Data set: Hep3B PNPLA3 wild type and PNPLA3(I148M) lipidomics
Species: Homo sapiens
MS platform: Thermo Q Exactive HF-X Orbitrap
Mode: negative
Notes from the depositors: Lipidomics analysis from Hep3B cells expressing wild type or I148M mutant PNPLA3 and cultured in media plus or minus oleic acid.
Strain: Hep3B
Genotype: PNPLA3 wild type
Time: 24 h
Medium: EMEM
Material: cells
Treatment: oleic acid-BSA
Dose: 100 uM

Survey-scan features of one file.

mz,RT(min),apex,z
373.0494,20.46,4.0e4,-
250.1087,20.47,1.2e5,-
247.8193,20.47,1.1e5,-
356.1438,20.47,4.0e4,-
678.6848,20.47,3.9e4,-
979.7966,20.48,1.9e5,1
248.9844,20.48,8.2e4,-
214.4291,20.51,8.4e4,-
977.7813,20.51,7.2e4,-
371.9010,20.51,6.0e4,-
266.9323,20.51,5.7e4,-
555.4984,20.53,2.8e5,-
709.6463,20.53,1.2e5,-
248.9797,20.53,1.1e5,-
719.7282,20.53,4.4e4,-
528.4698,20.55,1.3e5,-
649.6500,20.55,1.1e5,-
204.9399,20.55,8.1e4,-
581.5276,20.55,7.0e4,-
333.9379,20.55,6.1e4,-
695.6548,20.55,5.4e4,-
723.6857,20.55,5.0e4,-
668.6264,20.55,4.2e4,-
1005.8130,20.56,1.9e5,1
470.9719,20.56,9.2e4,-
231.9852,20.56,4.8e4,-
793.6281,20.56,4.3e4,-
625.5768,20.56,4.1e4,-
202.9284,20.57,2.7e5,-
499.4354,20.57,2.1e5,1
402.9845,20.57,1.3e5,-
348.9539,20.57,1.2e5,-
430.0689,20.57,8.1e4,-
430.9286,20.57,5.2e4,-
230.9313,20.57,4.5e4,-
715.6130,20.57,4.4e4,-
762.6026,20.57,4.3e4,-
299.2590,20.57,4.2e4,-
223.0282,20.57,4.2e4,-
527.4667,20.59,3.5e5,-
504.9363,20.59,2.0e5,-
621.6191,20.59,1.6e5,-
274.9764,20.59,1.5e5,-
374.9064,20.59,1.2e5,-
731.6222,20.59,1.0e5,-
813.5977,20.59,1.0e5,1
541.4830,20.59,8.7e4,-
609.5583,20.59,8.2e4,1
656.8852,20.59,7.9e4,-
436.9492,20.59,7.7e4,-
513.4511,20.59,7.6e4,-
407.1687,20.59,6.1e4,-
650.6541,20.59,6.0e4,-
464.9547,20.59,5.7e4,-
713.6199,20.59,5.5e4,-
797.6030,20.59,5.4e4,-
435.8937,20.59,5.0e4,-
229.9056,20.59,4.9e4,-
471.4040,20.59,4.8e4,-
396.9674,20.59,4.3e4,-
582.8801,20.59,4.3e4,-
273.9802,20.59,4.3e4,-
298.9572,20.59,4.0e4,-
440.8887,20.59,4.0e4,-
956.8651,20.59,3.8e4,-
446.9054,20.60,1.6e5,-
306.9189,20.60,1.5e5,-
611.5617,20.60,1.5e5,-
536.8841,20.60,1.5e5,-
639.5925,20.60,1.1e5,1
735.5814,20.60,8.1e4,1
538.9595,20.60,7.8e4,-
248.9271,20.60,6.7e4,-
702.5871,20.60,6.3e4,-
234.9292,20.60,6.0e4,-
710.6499,20.60,5.6e4,-
473.2824,20.60,4.8e4,-
727.5994,20.60,4.7e4,-
714.6227,20.60,4.2e4,-
597.5460,20.60,4.1e4,-
401.9253,20.60,4.0e4,-
240.9283,20.60,4.0e4,-
241.9959,20.60,3.8e4,-
359.0707,20.62,8.0e4,-
442.8940,20.62,7.8e4,-
932.8648,20.62,5.5e4,-
387.1022,20.62,3.9e4,-
958.8806,20.64,2.5e5,1
1465.9658,20.65,6.6e4,-
1365.9724,20.65,6.5e4,-
1565.9598,20.65,6.0e4,-
1665.9550,20.65,4.5e4,-
1265.9806,20.65,3.8e4,-
953.7812,20.66,3.7e5,1
404.9289,20.66,1.2e5,-
919.7530,20.66,8.3e4,1
1031.8274,20.66,4.6e4,-
336.9415,20.69,1.0e5,1
1814.5630,20.69,7.0e4,1
215.0045,20.73,8.3e4,-
217.0001,20.74,4.6e4,-
893.7373,20.74,4.4e4,1
249.0366,20.74,4.1e4,-
225.0073,20.76,1.1e5,-
257.0518,20.76,4.7e4,-
299.0262,20.76,4.6e4,-
248.9689,20.80,8.5e4,-
429.1506,20.80,5.9e4,-
207.1022,20.80,3.8e4,-
248.9319,20.82,6.9e4,-
373.0495,20.82,5.3e4,-
310.9309,20.83,3.3e5,-
348.9540,20.83,1.0e5,-
248.9843,20.83,8.5e4,-
247.8122,20.83,5.3e4,-
248.9481,20.85,2.4e5,-
248.8912,20.85,1.6e5,-
332.9219,20.85,1.5e5,-
317.9511,20.85,6.8e4,-
371.9011,20.85,4.9e4,-
214.4289,20.85,4.8e4,-
453.9260,20.85,4.0e4,-
248.9928,20.86,6.5e4,-
248.7134,20.86,4.3e4,-
378.9182,20.87,2.9e5,-
635.6347,20.87,1.3e5,-
650.6540,20.87,6.5e4,-
298.9572,20.87,5.2e4,-
430.9285,20.87,5.0e4,-
328.9804,20.87,4.1e4,-
291.0334,20.87,3.9e4,-
248.9797,20.89,1.1e5,-
1007.8287,20.89,9.1e4,1
248.9361,20.89,8.5e4,-
308.9160,20.89,5.2e4,-
371.0447,20.89,4.2e4,-
214.4242,20.90,7.6e4,-
981.8118,20.90,6.3e4,-
266.9323,20.92,6.3e4,-
943.7975,20.92,6.0e4,-
394.8918,20.92,3.7e4,-
334.9972,20.93,1.7e5,-
204.9699,20.93,1.7e5,-
238.9315,20.93,1.5e5,-
250.1083,20.93,1.0e5,-
664.6698,20.93,5.5e4,-
917.7820,20.95,6.8e4,-
407.1685,20.95,6.1e4,-
357.0112,20.95,5.4e4,-
297.0589,20.95,3.9e4,-
356.1439,20.95,3.9e4,-
248.8843,20.96,1.6e5,-
297.1528,20.96,6.2e4,-
368.8892,20.96,5.9e4,-
636.6381,20.96,5.6e4,-
830.5927,20.96,5.1e4,-
372.9017,20.96,4.0e4,-
946.8799,20.96,4.0e4,-
250.9643,20.98,3.4e5,-
402.9845,20.98,1.7e5,-
468.8963,20.98,1.1e5,-
430.0690,20.98,9.1e4,-
248.9843,20.98,8.5e4,-
367.9607,20.98,7.9e4,-
352.9879,20.98,5.4e4,-
265.9505,20.98,4.5e4,-
420.9048,20.98,4.2e4,-
546.9270,20.98,3.8e4,-
637.5905,20.98,3.8e4,-
322.8930,20.98,3.8e4,-
499.4354,20.99,2.6e5,1
300.9749,20.99,1.9e5,-
446.9057,20.99,1.8e5,-
306.9190,20.99,1.6e5,-
374.9065,20.99,1.6e5,-
400.9091,20.99,1.3e5,-
514.8930,20.99,1.1e5,-
442.8939,20.99,1.0e5,-
247.8197,20.99,9.9e4,-
513.4514,20.99,9.2e4,-
667.6240,20.99,8.7e4,1
333.9379,20.99,8.1e4,-
204.9399,20.99,7.9e4,-
582.8805,20.99,6.3e4,-
401.9252,20.99,6.1e4,-
296.8926,20.99,5.9e4,-
410.9513,20.99,5.7e4,-
569.5143,20.99,5.3e4,-
227.0923,20.99,5.3e4,-
542.4866,20.99,4.1e4,-
392.9561,20.99,3.9e4,-
527.4667,21.01,3.5e5,-
583.5302,21.01,2.2e5,-
536.8839,21.01,1.6e5,-
470.9719,21.01,1.1e5,-
639.5930,21.01,1.1e5,-
485.4198,21.01,9.4e4,-
612.5640,21.01,6.4e4,-
469.9129,21.01,4.7e4,-
723.6861,21.01,4.4e4,-
488.8927,21.01,3.9e4,-
504.9364,21.02,3.1e5,1
274.9766,21.02,2.2e5,-
606.9475,21.02,6.4e4,-
464.9548,21.02,5.4e4,-
958.8810,21.02,5.2e4,-
672.8596,21.02,5.0e4,-
604.8722,21.02,4.8e4,-
471.4040,21.02,4.8e4,-
646.8570,21.02,4.3e4,-
555.4986,21.04,2.8e5,1
588.8978,21.04,1.6e5,-
762.6013,21.04,8.5e4,1
510.8812,21.04,7.6e4,-
793.6292,21.04,7.3e4,1
578.8685,21.04,5.3e4,-
719.5865,21.04,5.0e4,1
724.8728,21.04,4.6e4,-
813.5976,21.05,2.2e5,1
656.8851,21.05,2.0e5,-
735.5813,21.05,1.9e5,1
611.5618,21.05,1.6e5,-
709.6460,21.05,1.5e5,-
797.6021,21.05,1.3e5,1
538.9592,21.05,9.6e4,-
640.5950,21.05,7.7e4,-
859.5869,21.05,7.5e4,1
744.5983,21.05,6.3e4,-
572.9243,21.05,5.2e4,-
695.6549,21.05,5.2e4,-
674.9345,21.05,4.7e4,-
650.8681,21.05,4.6e4,-
640.9116,21.05,4.5e4,-
757.6469,21.05,4.0e4,-
482.3359,21.05,3.8e4,-
688.9576,21.05,3.7e4,-
300.9195,21.05,3.7e4,-
649.6504,21.07,1.2e5,-
436.9492,21.07,1.0e5,-
584.5330,21.07,1.0e5,-
581.5278,21.07,9.6e4,-
713.6202,21.07,7.8e4,1
369.9647,21.07,5.6e4,-
610.5618,21.07,5.6e4,-
248.8880,21.08,1.9e5,-
214.4262,21.08,7.0e4,-
435.8938,21.08,5.6e4,-
240.9284,21.08,4.9e4,-
280.8985,21.08,4.2e4,-
418.9586,21.08,4.0e4,-
249.0294,21.10,1.9e5,-
248.9692,21.10,1.0e5,-
248.9358,21.10,7.0e4,-
597.5462,21.10,5.1e4,-
429.1505,21.11,6.1e4,-
215.0045,21.13,7.1e4,-
299.0262,21.13,5.4e4,-
336.9415,21.14,9.8e4,-
948.7866,21.14,5.1e4,1
257.0518,21.14,4.4e4,-
404.9290,21.16,1.0e5,1
960.8959,21.16,7.6e4,1
217.0002,21.16,5.0e4,-
983.8288,21.17,9.6e4,1
225.0073,21.17,9.2e4,-
921.7688,21.19,5.3e4,1
905.7817,21.22,3.0e5,1
225.8969,21.23,3.8e4,-
248.9405,21.25,9.4e4,-
359.0707,21.25,7.9e4,-
303.9135,21.25,4.9e4,-
291.0334,21.25,4.4e4,-
265.9376,21.25,4.3e4,-
330.9935,21.25,4.2e4,-
332.9219,21.26,1.4e5,-
248.9844,21.26,8.0e4,-
460.1186,21.26,4.8e4,-
368.8895,21.26,3.9e4,-
378.9183,21.28,2.6e5,-
402.9845,21.28,1.9e5,-
248.8877,21.28,1.8e5,-
446.9056,21.28,1.5e5,-
400.9092,21.28,1.5e5,-
514.8931,21.28,1.1e5,-
249.0276,21.28,6.6e4,-
265.9506,21.28,3.8e4,-
468.8965,21.29,1.0e5,-
582.8804,21.29,6.6e4,-
396.9676,21.29,4.4e4,-
231.9852,21.29,4.2e4,-
464.9548,21.29,3.9e4,-
442.8939,21.31,1.1e5,-
249.0362,21.31,1.0e5,-
230.9313,21.31,7.0e4,-
430.9277,21.31,4.6e4,-
436.8770,21.31,4.3e4,-
606.9476,21.32,8.5e4,-
469.9131,21.32,5.3e4,-
203.9406,21.32,4.3e4,-
588.8976,21.33,1.9e5,-
510.8811,21.33,8.2e4,-
674.9345,21.33,6.1e4,-
624.8684,21.33,5.3e4,-
248.9361,21.33,5.1e4,-
646.8565,21.33,4.8e4,-
444.8914,21.33,4.6e4,-
714.8444,21.33,3.7e4,-
604.8718,21.35,7.0e4,-
295.9518,21.35,4.0e4,-
528.4699,21.36,1.5e5,-
719.5862,21.36,7.5e4,-
578.8688,21.36,7.3e4,-
672.8594,21.36,5.2e4,-
556.8805,21.36,3.8e4,-
656.8850,21.38,1.9e5,-
248.9884,21.38,4.9e4,-
792.8601,21.38,4.5e4,-
640.9114,21.38,4.1e4,-
611.5620,21.40,1.5e5,-
410.9514,21.40,7.8e4,-
569.5145,21.40,6.1e4,-
471.4039,21.40,5.5e4,-
537.9010,21.40,4.6e4,-
462.3225,21.40,4.1e4,-
241.9960,21.41,5.0e4,-
541.4834,21.42,7.8e4,-
695.6548,21.42,6.4e4,-
229.9055,21.42,5.7e4,-
352.9878,21.42,5.2e4,-
769.5707,21.42,4.5e4,-
813.5978,21.44,3.2e5,1
797.6025,21.44,1.9e5,1
735.5818,21.44,1.9e5,1
793.6295,21.44,1.1e5,1
859.5873,21.44,1.1e5,1
234.9292,21.44,8.3e4,-
715.6131,21.44,6.7e4,1
724.8729,21.44,5.5e4,-
843.5925,21.44,4.9e4,1
206.9421,21.44,4.3e4,-
762.6007,21.46,1.2e5,1
639.5935,21.46,1.0e5,-
300.0963,21.46,3.8e4,-
663.6660,21.47,9.4e4,-
777.6337,21.47,4.7e4,-
688.9574,21.47,3.8e4,-
294.9502,21.49,2.6e5,-
584.5334,21.49,9.9e4,-
572.9240,21.49,6.3e4,-
668.6268,21.49,5.1e4,-
546.9263,21.49,4.2e4,-
214.4263,21.50,6.0e4,-
453.9259,21.50,4.9e4,-
280.8983,21.50,4.8e4,-
392.9560,21.50,4.1e4,-
333.9379,21.52,8.5e4,-
376.9036,21.52,5.8e4,-
348.9539,21.53,7.7e4,-
248.9316,21.53,7.3e4,-
265.9505,21.53,4.7e4,-
460.1183,21.53,4.2e4,-
371.0443,21.53,3.9e4,-
985.8439,21.55,1.9e5,1
267.0098,21.55,1.9e5,-
250.1084,21.55,9.5e4,-
247.8198,21.55,8.6e4,-
359.0704,21.55,8.4e4,-
248.9930,21.55,6.3e4,-
387.1023,21.55,3.8e4,-
204.9698,21.56,1.5e5,-
362.9409,21.56,8.2e4,-
457.3882,21.56,6.2e4,-
297.0590,21.56,4.0e4,-
248.9449,21.58,2.5e5,-
248.9797,21.58,9.8e4,-
248.9852,21.58,8.8e4,-
248.9360,21.58,8.4e4,-
959.8276,21.58,8.3e4,1
214.4221,21.58,7.5e4,-
407.1686,21.58,5.8e4,-
373.0497,21.58,4.5e4,-
805.5797,21.58,3.9e4,-
248.8913,21.59,2.0e5,-
612.5641,21.59,8.0e4,-
240.9284,21.59,5.1e4,-
227.9815,21.59,4.9e4,-
248.7128,21.59,4.1e4,-
232.9144,21.59,3.8e4,-
286.0268,21.61,1.9e5,-
374.9065,21.61,1.4e5,-
308.9159,21.61,7.0e4,-
296.8927,21.61,6.7e4,-
401.9253,21.61,5.8e4,-
529.4713,21.61,4.8e4,-
249.2051,21.61,3.9e4,-
324.9683,21.61,3.9e4,-
770.9598,21.61,3.8e4,-
583.5305,21.62,2.2e5,-
536.8837,21.62,2.0e5,-
640.5950,21.62,5.8e4,-
